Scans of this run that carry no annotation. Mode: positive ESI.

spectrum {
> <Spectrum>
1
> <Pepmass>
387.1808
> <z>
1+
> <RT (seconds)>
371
peak_mz  Relative
104.980  10000
281.049  4827
126.985  1637
263.047  1343
369.248  952
265.137  612
119.050  582
370.287  542
96.980  521
271.189  473
245.163  403
}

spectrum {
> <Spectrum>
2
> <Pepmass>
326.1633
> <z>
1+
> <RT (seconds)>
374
peak_mz  Relative
281.209  10000
308.245  9199
309.193  5972
243.129  4377
219.134  3625
251.025  2231
263.166  2015
266.205  1726
298.243  1714
290.218  1460
291.264  1416
265.032  1338
140.065  1332
127.029  1213
307.278  1185
252.169  1125
244.081  1104
283.101  965
213.861  944
240.136  936
219.945  923
227.058  907
294.262  894
183.105  868
208.158  822
212.250  752
152.098  706
267.257  694
179.121  692
311.319  670
172.073  659
111.041  643
241.930  641
282.308  613
272.240  603
234.104  588
}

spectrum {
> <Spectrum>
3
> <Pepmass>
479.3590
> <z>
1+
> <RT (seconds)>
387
peak_mz  Relative
462.424  10000
392.372  3384
461.429  2263
434.401  1600
292.239  1494
444.413  1216
419.310  651
421.361  548
388.462  501
}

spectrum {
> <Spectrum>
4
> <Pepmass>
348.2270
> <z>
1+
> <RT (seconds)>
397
peak_mz  Relative
330.310  10000
331.221  5513
264.221  3625
169.093  2391
304.170  2384
316.296  2220
261.183  2203
230.185  2063
271.141  1945
306.144  1764
265.231  1753
149.984  1722
312.143  1721
207.043  1677
288.094  1670
285.307  1602
319.382  1522
153.058  1434
274.218  1282
155.063  1208
163.193  1208
313.228  1126
127.010  1114
218.094  1108
303.190  1068
318.294  1056
243.285  923
212.144  802
262.054  802
275.291  779
101.108  699
248.266  635
181.124  629
315.342  580
97.105  517
110.107  514
}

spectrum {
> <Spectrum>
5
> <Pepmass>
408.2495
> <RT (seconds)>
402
peak_mz  Relative
292.211  10000
391.321  5376
332.252  2456
363.319  2083
362.236  1599
373.379  1340
390.316  1324
360.355  1323
308.192  1023
361.301  588
}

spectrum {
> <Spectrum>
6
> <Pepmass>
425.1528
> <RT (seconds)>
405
peak_mz  Relative
408.421  10000
390.335  7632
407.220  4023
365.297  2024
279.224  1169
277.292  1120
379.205  1003
389.390  906
165.050  759
351.279  648
323.089  629
253.121  614
340.382  614
237.189  603
251.296  536
337.186  502
366.866  486
137.077  474
381.367  449
291.248  448
181.061  443
278.328  407
}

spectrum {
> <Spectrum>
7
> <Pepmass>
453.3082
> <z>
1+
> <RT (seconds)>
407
peak_mz  Relative
435.371  10000
408.275  7788
390.347  7397
210.199  4397
436.365  2720
227.181  2305
393.192  2239
244.208  2054
226.230  1555
372.281  986
395.349  981
417.475  751
365.293  508
321.230  500
378.338  479
421.169  474
407.419  466
279.152  459
278.244  420
367.918  415
167.116  405
}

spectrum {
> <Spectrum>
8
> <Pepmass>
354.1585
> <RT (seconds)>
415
peak_mz  Relative
354.158  10000
103.075  3354
163.132  393
128.953  367
148.163  340
306.050  335
222.150  316
96.969  310
}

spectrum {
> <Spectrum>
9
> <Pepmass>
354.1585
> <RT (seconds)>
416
peak_mz  Relative
336.328  10000
103.058  4907
337.253  4895
175.139  3401
294.171  2330
318.296  1742
248.136  1536
214.213  1510
123.073  1443
276.188  1379
309.271  1292
232.206  1284
140.099  1152
257.234  1122
269.118  1086
304.191  1068
222.068  1000
339.342  923
179.198  903
308.349  858
252.214  847
280.303  823
235.108  795
322.178  772
264.179  771
319.364  748
270.339  730
220.269  703
196.102  688
226.148  663
296.229  643
313.223  637
236.088  622
164.024  591
262.268  586
163.094  573
}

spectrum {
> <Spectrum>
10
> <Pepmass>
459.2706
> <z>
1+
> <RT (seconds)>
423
peak_mz  Relative
441.321  10000
442.266  5493
383.282  4426
450.954  3079
378.208  2915
403.403  2744
427.374  2542
329.223  2367
339.394  2136
123.034  2135
343.241  2069
309.233  2062
424.359  2047
360.276  1998
287.127  1815
281.197  1799
270.162  1694
353.253  1687
211.146  1665
297.251  1665
385.399  1573
271.305  1545
371.311  1541
433.213  1498
251.820  1410
419.845  1389
399.299  1332
374.997  1316
255.171  1267
261.231  1240
400.228  1221
251.170  1066
370.302  1030
275.014  968
425.285  959
223.191  955
}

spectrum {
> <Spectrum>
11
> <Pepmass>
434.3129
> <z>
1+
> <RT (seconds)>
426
peak_mz  Relative
376.316  10000
389.220  7134
388.220  4312
392.414  1837
416.283  1312
292.242  751
371.343  630
425.281  404
}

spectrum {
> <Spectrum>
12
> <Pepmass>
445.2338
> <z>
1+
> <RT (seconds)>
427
peak_mz  Relative
429.250  10000
427.464  1569
426.770  1566
371.212  1533
436.653  949
385.317  832
297.221  557
400.337  488
387.292  478
359.187  444
255.235  438
239.235  429
341.228  404
}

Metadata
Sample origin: Homo sapiens
Instrument: LTQ Orbitrap Velos
Study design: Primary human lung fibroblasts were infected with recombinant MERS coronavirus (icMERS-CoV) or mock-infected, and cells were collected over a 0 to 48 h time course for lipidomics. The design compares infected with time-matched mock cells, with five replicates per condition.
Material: primary lung fibroblasts
Time: 0 h
Treatment: mock infection (no virus)
Method: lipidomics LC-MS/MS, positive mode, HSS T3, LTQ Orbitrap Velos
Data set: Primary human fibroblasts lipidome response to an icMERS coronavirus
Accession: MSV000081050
